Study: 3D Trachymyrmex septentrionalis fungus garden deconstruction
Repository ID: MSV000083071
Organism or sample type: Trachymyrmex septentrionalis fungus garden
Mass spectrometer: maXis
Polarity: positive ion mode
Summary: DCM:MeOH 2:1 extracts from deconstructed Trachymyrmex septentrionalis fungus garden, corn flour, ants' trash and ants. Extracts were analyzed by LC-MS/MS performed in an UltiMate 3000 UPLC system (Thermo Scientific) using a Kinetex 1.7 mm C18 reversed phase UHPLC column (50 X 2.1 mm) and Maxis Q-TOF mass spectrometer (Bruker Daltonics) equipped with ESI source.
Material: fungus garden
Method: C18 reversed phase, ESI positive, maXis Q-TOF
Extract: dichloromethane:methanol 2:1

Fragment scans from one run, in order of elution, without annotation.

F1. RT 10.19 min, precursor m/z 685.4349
685.436 = 100.0

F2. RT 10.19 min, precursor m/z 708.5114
551.328 = 100.0
495.266 = 94.2
607.391 = 80.1
663.454 = 47.0
552.332 = 38.1
608.395 = 34.4
496.269 = 29.6
664.457 = 21.2
439.204 = 16.6
609.398 = 8.9
553.336 = 7.6
665.458 = 5.3
497.272 = 5.2
440.207 = 4.7

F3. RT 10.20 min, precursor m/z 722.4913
685.436 = 100.0
495.265 = 48.8
551.330 = 43.1
607.392 = 33.5
552.331 = 16.6
663.452 = 14.9
608.395 = 13.5
496.268 = 13.3
439.203 = 10.1
664.458 = 5.9
686.440 = 5.8
440.209 = 3.3
553.335 = 3.3

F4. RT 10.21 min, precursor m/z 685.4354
685.435 = 100.0

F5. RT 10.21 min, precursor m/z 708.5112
551.327 = 100.0
495.264 = 84.8
607.389 = 56.1
552.332 = 36.9
663.453 = 31.8
496.267 = 30.2
608.395 = 28.0
439.203 = 17.2
664.452 = 15.4
497.269 = 8.4
609.395 = 7.1
553.338 = 6.4
665.450 = 4.2
383.137 = 3.0

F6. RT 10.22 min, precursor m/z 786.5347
124.089 = 100.0
495.262 = 34.4
551.327 = 31.3
607.390 = 20.9
663.455 = 16.7
552.330 = 15.9
123.092 = 13.9
608.391 = 13.8
496.282 = 11.4
125.084 = 9.8
439.202 = 7.1

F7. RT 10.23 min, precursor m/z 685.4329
685.434 = 100.0

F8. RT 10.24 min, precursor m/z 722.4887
685.435 = 100.0
495.265 = 53.9
551.327 = 51.4
607.390 = 39.6
663.451 = 23.0
552.331 = 16.4
496.269 = 14.4
608.395 = 14.0
664.462 = 11.3
439.202 = 10.7
609.398 = 4.4
553.336 = 4.4
497.265 = 4.3
686.439 = 3.7

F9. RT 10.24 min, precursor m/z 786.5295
124.088 = 100.0
551.325 = 31.2
607.389 = 21.0
125.083 = 20.0
495.262 = 18.2
608.393 = 12.5
663.437 = 11.5
123.093 = 10.9
552.329 = 7.7
496.270 = 7.4
664.451 = 6.0
553.331 = 4.3
440.206 = 3.9
665.454 = 3.7

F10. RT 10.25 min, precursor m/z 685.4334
685.433 = 100.0

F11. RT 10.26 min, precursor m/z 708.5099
551.327 = 100.0
495.264 = 91.7
607.391 = 83.7
663.453 = 52.9
608.392 = 33.6
552.329 = 32.8
496.268 = 26.6
664.456 = 23.2
439.201 = 17.8
553.330 = 7.3
609.398 = 6.3
665.461 = 5.9
497.271 = 5.2
440.207 = 3.9

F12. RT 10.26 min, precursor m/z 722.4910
685.433 = 100.0
495.264 = 33.3
551.325 = 31.4
607.388 = 23.4
552.329 = 12.8
608.393 = 10.6
663.452 = 10.4
496.268 = 10.1
439.202 = 6.7
664.456 = 4.5
686.438 = 4.4

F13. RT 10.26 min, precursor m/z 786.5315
124.088 = 100.0
495.265 = 19.3
551.327 = 18.6
607.392 = 15.0
125.086 = 13.4
663.452 = 10.5
123.091 = 8.9
664.456 = 7.4
496.264 = 6.9
552.329 = 6.8
608.392 = 6.7

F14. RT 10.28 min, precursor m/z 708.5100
551.327 = 100.0
495.265 = 93.1
607.390 = 86.6
663.453 = 49.6
552.330 = 34.9
608.392 = 32.5
496.268 = 27.2
664.456 = 20.4
439.201 = 15.6
609.397 = 6.9
553.336 = 6.6
497.272 = 5.0
665.461 = 4.5
440.207 = 4.3

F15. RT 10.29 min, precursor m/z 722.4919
685.434 = 100.0
495.265 = 30.3
551.328 = 28.7
607.389 = 24.8
552.330 = 10.2
663.452 = 10.1
496.268 = 8.9
439.202 = 7.7
608.394 = 7.4
686.437 = 5.0
664.456 = 4.7

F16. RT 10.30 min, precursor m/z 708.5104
551.327 = 100.0
495.266 = 92.6
607.390 = 70.7
663.452 = 42.9
552.330 = 32.8
608.393 = 32.3
496.267 = 25.6
664.457 = 18.8
439.202 = 16.9
609.399 = 7.3
553.333 = 6.5
665.458 = 4.4
497.271 = 4.4
440.206 = 3.9

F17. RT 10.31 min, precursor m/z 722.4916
685.436 = 100.0
495.267 = 40.2
551.327 = 38.6
607.390 = 27.5
552.330 = 15.3
663.453 = 14.8
608.394 = 11.1
496.269 = 11.0
439.205 = 8.6
664.455 = 5.3
686.434 = 4.0
553.335 = 3.2

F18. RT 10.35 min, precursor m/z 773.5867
773.586 = 100.0
219.174 = 66.3
220.179 = 12.0
509.343 = 5.4
511.353 = 4.0
163.115 = 3.5
715.509 = 2.4
221.183 = 2.3

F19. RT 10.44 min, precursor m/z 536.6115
536.610 = 100.0
282.278 = 13.8
284.330 = 3.1
283.282 = 2.1
299.304 = 1.9
281.293 = 1.4
534.594 = 1.4
300.325 = 1.1
285.331 = 0.7

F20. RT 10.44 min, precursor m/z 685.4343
685.434 = 100.0
615.495 = 47.0
616.501 = 19.0
617.507 = 5.0

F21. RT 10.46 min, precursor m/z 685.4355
685.436 = 100.0
615.497 = 39.6
616.499 = 19.2
617.498 = 5.4
618.466 = 1.3
544.489 = 1.2

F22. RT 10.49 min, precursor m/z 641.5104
641.515 = 100.0
639.552 = 7.7
284.262 = 6.3
139.112 = 6.3
387.332 = 6.1
265.132 = 5.6
109.101 = 5.4
278.078 = 5.3
310.268 = 5.3
285.215 = 5.1
266.289 = 4.5
347.153 = 4.5

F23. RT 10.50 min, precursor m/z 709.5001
641.511 = 100.0
642.513 = 44.8
551.329 = 32.2
495.266 = 28.3
607.394 = 25.7
663.457 = 19.4
643.519 = 14.5
496.269 = 12.2
552.334 = 12.1
608.394 = 10.5
439.203 = 8.2
327.228 = 5.6
609.407 = 3.4
664.453 = 3.3
553.339 = 3.2

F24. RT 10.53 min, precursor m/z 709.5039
607.392 = 100.0
551.327 = 99.5
495.265 = 83.9
663.453 = 68.6
552.327 = 50.1
641.511 = 41.5
608.391 = 37.4
496.268 = 33.1
664.454 = 29.6
439.204 = 20.9
609.390 = 16.8
642.511 = 14.1
440.210 = 11.7
497.267 = 11.6
665.461 = 11.3
553.341 = 8.9
219.173 = 8.8
554.340 = 7.6

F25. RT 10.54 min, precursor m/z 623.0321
623.029 = 100.0
620.706 = 99.7
540.004 = 54.3
558.020 = 29.6
477.987 = 27.9
300.327 = 26.6
413.977 = 25.6
475.989 = 18.1
455.995 = 15.1
393.975 = 14.6
351.961 = 11.7
331.947 = 10.6
415.965 = 9.2
291.940 = 9.0
288.932 = 8.7
125.993 = 7.1
204.973 = 7.1
541.020 = 7.1

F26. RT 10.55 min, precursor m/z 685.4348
685.437 = 100.0
615.495 = 70.2
616.499 = 31.6
617.498 = 9.0
505.339 = 3.7
313.271 = 3.2
323.150 = 2.2
187.071 = 2.1

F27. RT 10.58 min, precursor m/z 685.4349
685.436 = 100.0
615.496 = 50.8
616.498 = 25.2
617.498 = 4.3
303.225 = 4.0
323.137 = 4.0
313.264 = 2.6
505.333 = 2.6
683.444 = 2.4
335.262 = 2.3
332.203 = 2.2
301.216 = 2.1
135.123 = 2.1
359.254 = 2.0
505.375 = 2.0
353.325 = 1.8
683.566 = 1.7
334.281 = 1.7

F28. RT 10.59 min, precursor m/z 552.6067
356.387 = 100.0
552.603 = 85.6
550.629 = 81.6
296.329 = 70.1
357.392 = 35.4
550.585 = 33.1
282.317 = 24.0
267.264 = 15.9
300.329 = 13.2
297.330 = 11.2
109.108 = 8.5
549.414 = 8.4
358.391 = 8.1
123.120 = 7.8
338.379 = 7.8
284.329 = 7.8
536.599 = 7.5
272.298 = 7.2

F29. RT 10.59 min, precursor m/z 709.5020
641.512 = 100.0
642.516 = 37.5
551.330 = 20.9
495.265 = 17.5
607.392 = 16.9
496.268 = 11.0
643.512 = 10.0
608.391 = 7.7
663.457 = 6.8
552.341 = 6.1
439.203 = 4.7
245.094 = 4.4
641.439 = 4.0
359.255 = 3.8
664.461 = 3.7
301.154 = 3.5
337.273 = 3.3

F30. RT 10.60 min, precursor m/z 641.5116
641.509 = 100.0
339.282 = 19.7
639.557 = 8.3
183.117 = 7.0
124.087 = 5.7
359.260 = 5.5
604.480 = 4.8
155.141 = 4.1
287.245 = 4.0
303.222 = 4.0
353.390 = 3.9
566.387 = 3.9
301.333 = 3.8
337.278 = 3.8
360.274 = 3.8
571.053 = 3.8

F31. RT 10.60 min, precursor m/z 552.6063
550.628 = 100.0
356.389 = 73.1
296.329 = 65.0
552.604 = 53.5
300.322 = 24.5
357.394 = 23.7
338.379 = 18.8
282.314 = 15.4
534.567 = 10.8
267.264 = 10.5
297.326 = 8.3
268.294 = 6.8
285.335 = 6.6
284.328 = 6.6
549.470 = 5.9
100.109 = 5.2
299.354 = 5.1
214.216 = 4.8

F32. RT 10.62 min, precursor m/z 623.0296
620.707 = 100.0
623.036 = 92.1
540.006 = 86.3
477.994 = 43.4
300.326 = 39.2
393.969 = 29.6
455.984 = 29.1
558.023 = 24.5
475.989 = 20.5
413.981 = 16.5
301.330 = 16.3
331.950 = 14.5
541.004 = 13.7
395.968 = 13.2
415.968 = 11.1
290.931 = 10.3
457.983 = 9.7
329.965 = 9.3

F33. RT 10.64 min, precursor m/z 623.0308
623.036 = 100.0
540.006 = 93.4
620.708 = 82.7
558.012 = 53.0
477.989 = 37.6
300.328 = 30.8
475.997 = 24.1
455.984 = 20.3
393.968 = 20.2
415.967 = 17.0
331.956 = 16.2
541.005 = 14.3
413.976 = 12.8
274.936 = 11.5
353.948 = 10.4
287.957 = 9.9
227.992 = 8.4
351.954 = 8.1

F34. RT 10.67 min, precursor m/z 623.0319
623.030 = 100.0
540.004 = 88.2
620.706 = 86.5
558.014 = 65.0
300.326 = 45.7
477.989 = 36.9
393.970 = 23.6
331.955 = 22.4
476.000 = 19.5
413.980 = 15.3
455.978 = 14.1
415.982 = 13.8
559.019 = 11.9
351.961 = 11.1
353.950 = 10.2
602.011 = 9.6
457.990 = 9.1
274.932 = 8.8

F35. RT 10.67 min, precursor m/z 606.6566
606.653 = 100.0
323.329 = 14.6
323.194 = 9.8
565.437 = 8.3
604.655 = 8.3
590.650 = 7.8
284.296 = 7.6
95.086 = 6.8
352.396 = 6.8
572.478 = 5.6
328.362 = 5.5
310.357 = 5.2
169.201 = 5.0
267.268 = 4.8
246.075 = 4.6
324.348 = 4.6
604.412 = 4.5
285.224 = 4.4

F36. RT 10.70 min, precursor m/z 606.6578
606.649 = 100.0
267.262 = 17.8
352.395 = 11.0
565.437 = 9.8
323.335 = 8.0
284.329 = 7.3
568.451 = 7.3
284.294 = 6.9
356.381 = 6.8
336.362 = 6.4
149.036 = 6.2
301.205 = 5.9
328.351 = 5.9
369.993 = 5.9
239.961 = 5.6
211.093 = 5.5
563.423 = 5.5
417.280 = 5.5

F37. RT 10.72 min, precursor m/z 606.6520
606.654 = 100.0
296.330 = 14.9
323.330 = 10.7
267.258 = 8.7
338.386 = 6.3
268.271 = 6.1
604.681 = 6.0
352.385 = 5.7
370.376 = 4.5
354.370 = 4.4
590.628 = 4.4
352.358 = 4.1
354.426 = 4.0
155.179 = 3.9
289.223 = 3.9
353.393 = 3.9
127.078 = 3.8
329.358 = 3.8

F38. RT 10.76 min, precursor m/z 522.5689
522.563 = 100.0
268.296 = 27.5
328.349 = 12.8
520.583 = 11.8
296.332 = 10.3
282.307 = 7.4
299.311 = 7.3
270.306 = 6.5
218.075 = 5.8
352.374 = 5.8
311.368 = 5.7
270.275 = 5.5
127.074 = 5.3
333.277 = 5.1
335.151 = 5.0
164.155 = 4.9
278.140 = 4.8
284.307 = 4.7

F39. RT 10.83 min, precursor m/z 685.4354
685.435 = 100.0
323.138 = 18.8
505.338 = 18.7
241.155 = 15.3
683.565 = 13.3
299.310 = 8.4
506.346 = 7.6
219.143 = 6.7
604.068 = 6.3
373.364 = 6.0
591.383 = 6.0
262.264 = 5.8
436.062 = 5.7
197.129 = 5.6
683.404 = 5.6
383.359 = 5.5
429.094 = 5.2

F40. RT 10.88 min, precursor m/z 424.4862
424.485 = 100.0
338.376 = 12.7
422.435 = 8.2
382.409 = 4.3
213.033 = 4.0
95.084 = 3.5
205.082 = 3.4
145.028 = 3.3
312.317 = 3.2
341.395 = 3.2
321.358 = 3.1
156.143 = 3.0
172.204 = 3.0
184.881 = 2.8
301.168 = 2.8
284.327 = 2.8

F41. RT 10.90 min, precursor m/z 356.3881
354.409 = 100.0
310.347 = 23.9
356.388 = 12.9
311.349 = 12.5
268.298 = 5.4
282.310 = 3.8
286.321 = 3.4

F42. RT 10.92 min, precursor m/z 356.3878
354.409 = 100.0
300.327 = 52.5
310.350 = 27.1
301.329 = 13.3
282.316 = 7.4
311.354 = 7.1
283.327 = 6.6
268.302 = 5.8
354.347 = 3.8

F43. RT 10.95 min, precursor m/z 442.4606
356.387 = 100.0
338.378 = 85.5
340.392 = 83.0
424.445 = 26.6
341.400 = 21.4
357.395 = 19.2
301.324 = 18.9
300.318 = 18.3
282.313 = 13.3
339.382 = 10.1
352.397 = 10.0
425.452 = 9.9
212.236 = 9.4
336.360 = 7.0
383.382 = 6.2
380.419 = 5.9
149.124 = 5.8
313.225 = 5.8

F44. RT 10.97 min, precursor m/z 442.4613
340.394 = 100.0
338.377 = 85.4
356.387 = 74.0
357.387 = 38.8
424.451 = 29.8
339.383 = 25.0
341.398 = 15.9
300.324 = 12.8
282.317 = 12.5
329.366 = 11.9
254.281 = 10.9
425.456 = 10.4
394.436 = 10.0
352.383 = 9.9
310.345 = 9.4
204.174 = 7.7
205.117 = 7.6
189.206 = 7.1

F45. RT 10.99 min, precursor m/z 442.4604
340.393 = 100.0
356.391 = 94.5
338.377 = 82.6
339.380 = 34.1
282.314 = 29.0
357.385 = 23.1
341.395 = 20.2
424.446 = 19.0
300.331 = 17.5
354.371 = 11.8
358.379 = 10.7
342.399 = 10.3
425.469 = 9.3
352.393 = 8.6
439.508 = 7.4
310.349 = 7.1
439.468 = 6.9
394.446 = 6.8

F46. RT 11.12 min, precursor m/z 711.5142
643.525 = 100.0
644.524 = 47.4
645.537 = 16.9
551.332 = 7.7
644.470 = 7.4
219.176 = 7.1
483.363 = 6.7
552.327 = 6.4
709.537 = 6.4
573.484 = 5.4
328.242 = 4.9
147.119 = 4.6
539.401 = 4.4
327.258 = 4.1
593.582 = 4.1
298.122 = 3.9
177.130 = 3.8
317.150 = 3.7

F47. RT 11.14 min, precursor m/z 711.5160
643.526 = 100.0
644.529 = 42.3
645.528 = 19.8
219.180 = 7.3
317.212 = 6.0
280.125 = 4.9
99.082 = 4.8
264.274 = 4.7
221.111 = 4.4
663.444 = 4.2
327.217 = 3.9
551.326 = 3.9
323.158 = 3.9
164.112 = 3.7
438.207 = 3.7
483.359 = 3.7
425.260 = 3.6

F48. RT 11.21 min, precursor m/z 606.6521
606.657 = 100.0
284.295 = 14.9
267.263 = 12.0
340.392 = 8.4
323.328 = 7.9
300.322 = 7.5
604.655 = 6.4
285.303 = 4.9
352.389 = 4.6
356.387 = 4.4
111.113 = 4.3
123.120 = 4.3
284.325 = 3.9
189.032 = 3.8
588.665 = 3.8
328.358 = 3.6
503.194 = 3.6
241.195 = 3.6

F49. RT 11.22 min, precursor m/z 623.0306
623.027 = 100.0
540.007 = 87.3
620.707 = 86.7
477.986 = 51.3
558.024 = 27.6
300.325 = 27.5
475.990 = 23.8
393.966 = 23.0
413.968 = 16.8
274.934 = 14.6
455.974 = 12.2
289.929 = 11.7
541.003 = 11.7
331.963 = 11.5
371.960 = 11.4
384.418 = 10.4
457.977 = 10.4
288.925 = 10.2

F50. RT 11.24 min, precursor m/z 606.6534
606.653 = 100.0
323.325 = 25.3
604.637 = 12.2
109.102 = 9.2
270.314 = 8.7
284.294 = 8.5
326.386 = 7.5
267.259 = 6.9
324.332 = 6.7
563.419 = 6.7
604.682 = 6.7
452.481 = 6.0
97.109 = 5.7
268.296 = 5.7
298.301 = 5.7
312.368 = 5.6
296.330 = 5.5
283.297 = 5.3

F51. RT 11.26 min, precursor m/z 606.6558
606.653 = 100.0
284.297 = 22.0
323.324 = 13.7
284.325 = 12.6
267.269 = 12.3
604.660 = 8.9
340.395 = 8.5
356.396 = 6.1
282.282 = 6.1
270.309 = 5.9
191.066 = 5.5
548.619 = 4.9
328.364 = 4.7
564.425 = 4.7
341.386 = 4.4
114.091 = 4.2
253.140 = 4.2
353.392 = 4.0

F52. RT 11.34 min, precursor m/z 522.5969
522.593 = 100.0
520.546 = 7.1
328.358 = 7.0
285.338 = 6.9
111.116 = 5.5
270.310 = 5.3
273.314 = 4.5
520.590 = 4.4
299.058 = 4.3
254.282 = 4.1
392.395 = 4.0
378.416 = 4.0
421.762 = 4.0
251.156 = 3.9
121.101 = 3.8
301.326 = 3.8
286.287 = 3.8

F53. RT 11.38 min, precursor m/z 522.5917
522.595 = 100.0
328.358 = 17.3
282.318 = 9.6
268.306 = 7.1
520.513 = 6.8
370.436 = 6.4
354.374 = 6.1
119.085 = 6.0
145.064 = 5.8
407.241 = 5.7
520.587 = 5.7
295.301 = 5.2
329.354 = 5.2
356.372 = 5.1
363.302 = 5.1
270.289 = 5.0
282.277 = 5.0
118.986 = 4.9

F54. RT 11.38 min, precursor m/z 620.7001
620.707 = 100.0
540.012 = 35.0
477.986 = 21.0
558.018 = 19.4
300.327 = 17.0
618.697 = 11.8
541.008 = 11.1
393.980 = 10.7
415.962 = 10.2
282.310 = 9.2
274.930 = 8.6
300.290 = 7.8
329.956 = 7.3
414.963 = 6.2
351.973 = 6.1
163.011 = 6.0
291.939 = 6.0
455.988 = 5.7

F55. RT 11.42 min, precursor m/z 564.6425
564.643 = 100.0
282.279 = 40.1
310.309 = 35.9
283.281 = 9.1
327.336 = 7.2
281.293 = 5.3
311.313 = 5.1
299.304 = 4.9
309.326 = 4.1
312.359 = 2.0
328.353 = 1.7
284.330 = 1.6

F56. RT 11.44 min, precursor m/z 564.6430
564.641 = 100.0
282.278 = 36.6
310.310 = 34.3
311.314 = 8.5
283.282 = 7.5
299.305 = 7.0
309.325 = 4.6
281.296 = 4.4
327.333 = 4.2
328.338 = 2.0
284.331 = 1.6
312.359 = 1.4
562.632 = 1.1

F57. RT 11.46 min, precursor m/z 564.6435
564.643 = 100.0
282.279 = 33.7
310.310 = 24.5
311.314 = 6.9
283.282 = 5.9
299.307 = 5.5
281.293 = 5.1
309.327 = 3.6
327.335 = 2.1
328.350 = 1.5

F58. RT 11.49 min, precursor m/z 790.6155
722.625 = 100.0
723.623 = 35.9
420.267 = 20.2
724.636 = 19.3
722.536 = 4.8
421.265 = 4.2
722.459 = 3.2

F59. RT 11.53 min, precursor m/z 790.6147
722.628 = 100.0
723.628 = 40.3
420.268 = 24.5
724.636 = 13.8
421.276 = 5.8

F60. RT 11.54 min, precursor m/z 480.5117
480.511 = 100.0
356.388 = 13.4
256.261 = 8.2
228.227 = 7.5
338.375 = 4.4
284.295 = 4.3
357.396 = 3.8
340.355 = 3.8
200.199 = 3.5
295.139 = 3.4
245.267 = 3.0
478.453 = 2.9
315.349 = 2.4
405.306 = 2.3
417.300 = 2.3
226.244 = 2.2
336.356 = 2.2

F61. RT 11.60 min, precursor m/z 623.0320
623.032 = 100.0
620.703 = 77.5
300.326 = 57.9
540.001 = 56.3
558.021 = 44.5
393.970 = 33.6
477.991 = 29.1
475.987 = 26.5
541.004 = 14.8
289.939 = 12.8
300.290 = 11.6
457.985 = 10.2
413.980 = 9.8
99.994 = 9.7
353.945 = 9.7
291.932 = 9.4
455.989 = 9.4
287.944 = 9.3

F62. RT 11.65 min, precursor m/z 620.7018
620.704 = 100.0
540.007 = 65.8
300.322 = 35.9
558.005 = 26.7
393.965 = 16.3
478.003 = 14.9
475.990 = 11.9
331.947 = 11.6
282.315 = 11.2
353.957 = 10.9
604.631 = 10.4
248.979 = 9.8
158.966 = 9.1
413.980 = 8.7
415.970 = 8.7
455.989 = 8.4
373.965 = 8.2
190.074 = 7.6

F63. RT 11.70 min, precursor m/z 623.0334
623.028 = 100.0
540.001 = 81.6
620.706 = 68.4
300.328 = 24.1
475.994 = 21.6
541.002 = 20.9
393.967 = 20.2
477.995 = 19.7
455.987 = 19.2
558.007 = 18.6
536.612 = 14.2
284.302 = 13.1
351.945 = 11.5
301.332 = 11.1
394.966 = 11.1
316.311 = 11.0
290.927 = 10.7
338.360 = 10.0

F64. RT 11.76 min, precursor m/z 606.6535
606.654 = 100.0
267.273 = 12.8
352.393 = 8.1
323.331 = 7.8
296.321 = 6.7
109.101 = 6.4
354.371 = 6.4
590.656 = 5.8
353.387 = 4.8
340.391 = 4.4
581.426 = 4.4
298.274 = 4.3
604.670 = 4.1
565.449 = 4.0
159.117 = 3.7
568.446 = 3.5
426.459 = 3.4
496.529 = 3.4

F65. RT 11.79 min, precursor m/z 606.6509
606.654 = 100.0
296.333 = 9.0
323.324 = 8.0
340.386 = 7.9
267.259 = 7.5
284.333 = 7.3
282.321 = 6.0
604.677 = 5.2
140.045 = 4.6
324.372 = 4.4
354.377 = 3.8
506.364 = 3.7
251.099 = 3.5
261.074 = 3.4

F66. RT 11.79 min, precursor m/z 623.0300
620.706 = 100.0
623.033 = 66.2
540.005 = 52.1
477.988 = 31.1
393.972 = 30.4
300.330 = 28.8
455.987 = 28.3
541.008 = 21.8
413.983 = 21.4
558.015 = 18.5
394.960 = 14.2
475.996 = 14.0
415.967 = 10.7
311.302 = 9.2
351.959 = 8.8
457.962 = 8.4
334.918 = 7.4
301.334 = 7.3

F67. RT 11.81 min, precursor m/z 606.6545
606.656 = 100.0
282.315 = 7.6
268.271 = 7.4
352.391 = 7.2
354.367 = 7.0
324.332 = 6.7
298.309 = 6.6
310.318 = 5.9
563.421 = 5.8
564.557 = 5.5
195.119 = 5.1
125.131 = 4.6
285.331 = 4.6
165.084 = 4.3
327.342 = 4.3
590.666 = 4.3
228.217 = 4.1
559.481 = 3.9

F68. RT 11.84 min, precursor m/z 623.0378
623.030 = 100.0
540.003 = 98.4
300.326 = 82.7
620.712 = 62.0
477.988 = 45.5
455.990 = 43.6
475.995 = 32.7
331.957 = 26.0
415.981 = 22.3
558.020 = 18.9
268.932 = 14.0
287.945 = 13.5
393.976 = 13.5
269.945 = 12.8
113.142 = 12.2
353.950 = 11.8
300.285 = 11.7
352.969 = 11.5

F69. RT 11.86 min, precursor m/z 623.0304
540.007 = 100.0
620.697 = 82.2
623.035 = 67.3
558.025 = 46.4
300.322 = 44.2
477.995 = 41.2
475.994 = 31.3
541.017 = 28.3
621.421 = 24.6
413.980 = 21.0
393.980 = 19.9
311.939 = 13.1
301.329 = 13.0
415.964 = 12.0
455.983 = 11.9
282.273 = 11.6
250.265 = 10.5
485.173 = 10.4

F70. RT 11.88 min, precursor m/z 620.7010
540.014 = 100.0
300.328 = 72.7
558.016 = 39.2
415.977 = 34.2
477.997 = 30.5
455.991 = 29.4
393.971 = 28.7
475.994 = 26.2
311.950 = 24.2
395.968 = 23.3
618.694 = 22.6
353.958 = 20.0
413.976 = 19.2
351.955 = 17.9
269.943 = 17.6
170.201 = 16.6
331.948 = 14.1
282.313 = 13.3

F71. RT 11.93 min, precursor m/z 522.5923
522.595 = 100.0
284.331 = 13.1
270.317 = 8.6
296.337 = 7.4
300.331 = 7.3
208.209 = 6.9
268.296 = 6.6
357.402 = 6.3
356.401 = 5.8
363.179 = 5.6
385.187 = 5.5
191.104 = 5.4
268.267 = 5.1
308.336 = 5.0
520.587 = 5.0
319.298 = 4.9
385.275 = 4.5

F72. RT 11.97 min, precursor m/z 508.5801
508.579 = 100.0
356.386 = 13.4
284.328 = 4.7
256.295 = 3.4
357.393 = 2.3
272.292 = 2.2
338.380 = 2.0
123.116 = 1.2
298.307 = 1.1
353.382 = 0.9
506.474 = 0.8
234.077 = 0.7
506.539 = 0.7
376.177 = 0.6
256.264 = 0.6
506.601 = 0.6
142.158 = 0.5
285.328 = 0.5

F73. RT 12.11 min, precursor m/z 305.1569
305.158 = 100.0
199.987 = 4.1
107.083 = 3.2
261.140 = 3.0
280.101 = 3.0
221.107 = 2.8
201.050 = 2.7

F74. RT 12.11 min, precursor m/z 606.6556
606.654 = 100.0
267.266 = 5.8
352.390 = 5.8
604.638 = 4.7
604.670 = 4.5
296.332 = 4.3
323.328 = 4.2
590.668 = 3.6
603.659 = 3.4
354.371 = 3.4
297.332 = 3.0
340.361 = 2.9
184.887 = 2.8
356.380 = 2.7
604.563 = 2.6
353.391 = 2.4
298.302 = 2.3
295.302 = 2.3
